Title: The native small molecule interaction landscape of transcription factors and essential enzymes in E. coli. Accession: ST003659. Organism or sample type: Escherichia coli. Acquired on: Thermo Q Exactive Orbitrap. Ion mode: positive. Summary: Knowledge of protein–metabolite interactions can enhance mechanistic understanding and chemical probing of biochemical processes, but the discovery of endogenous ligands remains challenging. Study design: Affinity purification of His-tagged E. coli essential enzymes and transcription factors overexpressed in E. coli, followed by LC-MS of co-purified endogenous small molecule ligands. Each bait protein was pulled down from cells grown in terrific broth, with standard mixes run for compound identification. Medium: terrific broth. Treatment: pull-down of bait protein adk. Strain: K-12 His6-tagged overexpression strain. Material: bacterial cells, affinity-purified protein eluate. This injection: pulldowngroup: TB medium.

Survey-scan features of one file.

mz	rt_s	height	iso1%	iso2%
265.365	11	1.2e5	-	-
118.156	29	9.1e4	-	-
265.360	30	1.3e5	-	-
265.132	36	1.4e5	-	-
265.361	43	1.3e5	-	-
265.130	47	1.0e5	-	-
239.224	55	7.7e8	13	34
279.263	55	1.4e7	16	1
301.224	55	1.0e7	13	-
240.221	55	5.2e6	-	-
317.219	55	3.6e6	9	-
242.218	55	1.9e6	13	-
200.104	55	7.4e5	-	-
225.208	55	2.3e5	-	-
850.072	55	2.3e5	-	-
178.143	55	1.9e5	-	-
219.242	57	2.0e7	12	-
255.219	57	5.9e6	14	84
119.120	57	1.3e6	-	-
319.258	57	4.0e5	-	-
118.158	57	4.0e5	-	-
1336.340	57	3.5e5	-	-
241.123	57	2.5e5	-	-
1336.426	57	2.2e5	-	-
203.243	57	1.9e5	-	-
277.201	58	5.9e6	-	-
297.183	58	4.6e6	-	-
299.180	58	3.1e6	-	-
279.198	58	1.9e6	-	-
160.086	58	1.8e6	-	-
222.086	58	1.0e6	-	-
337.146	58	4.9e5	-	-
467.208	58	3.9e5	-	-
267.246	58	3.2e5	-	-
523.234	58	1.9e5	-	-
118.122	59	3.9e8	7	-
142.948	59	1.6e6	-	-
304.026	59	1.5e6	-	-
319.135	59	1.4e6	-	-
257.098	59	1.2e6	-	-
260.063	59	8.8e5	-	-
279.080	59	8.7e5	-	-
263.109	59	8.0e5	-	-
393.172	59	6.9e5	-	-
162.083	59	5.6e5	-	-
282.044	59	5.3e5	-	-
141.102	59	4.5e5	-	-
289.125	59	3.7e5	-	-
449.198	59	3.7e5	-	-
233.099	59	3.4e5	-	-
363.161	59	2.8e5	-	-
353.207	59	2.0e5	-	-
132.138	59	1.4e5	-	-
235.237	60	2.9e8	13	1
140.104	60	1.8e7	6	-
164.929	60	5.2e6	-	-
226.904	60	4.3e6	-	-
180.096	60	4.2e6	8	-
292.875	60	3.5e6	-	-
186.911	60	3.3e6	-	-
332.868	60	2.7e6	-	-
246.068	60	2.4e6	12	-
236.235	60	2.0e6	-	-
245.099	60	1.6e6	-	-
294.873	60	1.0e6	-	-
247.114	60	1.0e6	-	-
344.019	60	9.6e5	-	-
376.858	60	9.1e5	-	-
203.088	60	8.2e5	-	-
200.125	60	7.0e5	-	-
270.893	60	6.6e5	-	-
375.161	60	6.5e5	-	-
267.080	60	6.4e5	-	-
204.922	60	6.2e5	-	-
189.073	60	6.1e5	-	-
354.876	60	6.0e5	-	-
291.140	60	5.9e5	-	-
228.901	60	5.5e5	-	-
438.857	60	5.4e5	-	-
500.858	60	4.0e5	-	-
211.055	60	3.9e5	-	-
606.822	60	3.7e5	-	-
321.151	60	3.6e5	-	-
341.118	60	3.5e5	-	-
258.216	60	3.5e5	-	-
403.176	60	2.8e5	-	-
469.148	60	2.6e5	-	-
181.131	60	2.5e5	-	-
493.972	60	2.3e5	-	-
323.107	60	2.2e5	-	-
584.840	60	1.8e5	-	-
397.143	60	1.6e5	-	-
378.855	60	1.2e5	-	-
286.060	61	5.4e6	-	-
398.839	61	1.8e6	-	-
266.896	61	1.6e6	-	-
173.078	61	1.3e6	-	-
311.067	61	9.5e5	-	-
205.103	61	7.7e5	-	-
438.832	61	7.7e5	-	-
326.053	61	7.6e5	-	-
498.014	61	7.1e5	-	-
334.865	61	6.3e5	-	-
482.821	61	6.3e5	-	-
504.803	61	6.3e5	-	-
460.839	61	6.3e5	-	-
193.952	61	6.2e5	-	-
171.062	61	5.8e5	-	-
233.944	61	4.6e5	-	-
420.019	61	4.0e5	-	-
522.840	61	3.5e5	-	-
314.055	61	3.5e5	-	-
351.060	61	3.4e5	-	-
544.822	61	3.4e5	-	-
335.167	61	3.3e5	-	-
460.012	61	3.2e5	-	-
610.767	61	3.1e5	-	-
193.044	61	3.0e5	-	-
129.052	61	2.7e5	-	-
628.803	61	2.4e5	-	-
690.804	61	2.4e5	-	-
225.070	61	2.4e5	-	-
328.071	61	2.2e5	-	-
159.062	61	2.1e5	-	-
734.767	61	1.7e5	-	-
151.034	61	1.6e5	-	-
242.283	61	1.5e5	-	-
716.732	61	1.5e5	-	-
124.109	63	4.5e6	7	-
392.024	63	2.2e6	-	-
436.014	63	2.1e6	12	-
352.032	63	1.7e6	-	-
236.933	63	1.5e6	-	-
370.043	63	1.4e6	-	-
339.908	63	1.1e6	-	-
316.920	63	9.5e5	-	-
217.104	63	9.2e5	-	-
541.978	63	8.6e5	-	-
476.007	63	8.4e5	-	-
457.996	63	7.9e5	-	-
414.032	63	7.2e5	-	-
301.125	63	6.7e5	-	-
261.130	63	6.4e5	-	-
250.948	63	5.9e5	-	-
581.997	63	5.9e5	-	-
354.048	63	5.6e5	-	-
259.115	63	5.1e5	-	-
687.961	63	5.0e5	-	-
519.996	63	4.9e5	-	-
643.996	63	4.4e5	-	-
588.786	63	3.4e5	-	-
215.088	63	3.3e5	-	-
437.234	63	3.3e5	-	-
347.166	63	3.2e5	-	-
377.177	63	3.1e5	-	-
525.983	63	2.9e5	-	-
672.767	63	2.7e5	-	-
457.024	63	2.6e5	-	-
195.060	63	2.5e5	-	-
650.785	63	2.5e5	-	-
128.914	63	2.4e5	-	-
493.166	63	2.4e5	-	-
333.151	63	2.3e5	-	-
345.151	63	2.3e5	-	-
248.084	63	2.2e5	-	-
196.940	63	1.6e5	-	-
319.191	63	1.6e5	-	-
433.020	63	1.6e5	-	-
257.034	63	1.5e5	-	-
416.850	63	1.5e5	-	-
1026.731	63	1.3e5	-	-
302.904	64	3.6e6	5	-
342.897	64	2.1e6	-	-
563.960	64	1.4e6	13	-
603.952	64	1.1e6	-	-
422.884	64	5.9e5	-	-
299.916	64	5.3e5	-	-
665.979	64	3.7e5	-	-
393.208	64	3.7e5	-	-
492.850	64	3.7e5	-	-
307.114	64	3.6e5	-	-
576.832	64	3.6e5	-	-
349.182	64	3.5e5	-	-
462.876	64	3.4e5	-	-
470.869	64	3.4e5	-	-
329.096	64	3.1e5	-	-
379.901	64	2.8e5	-	-
438.879	64	2.6e5	-	-
157.083	64	2.1e5	-	-
709.916	64	1.9e5	-	-
227.088	64	1.8e5	-	-
727.979	64	1.8e5	-	-
1023.887	64	1.7e5	-	-
560.015	64	1.7e5	-	-
476.856	64	1.6e5	-	-
617.808	64	1.5e5	-	-
497.988	65	1.8e6	11	-
554.825	65	7.2e5	-	-
405.880	65	6.5e5	-	-
356.912	65	5.7e5	-	-
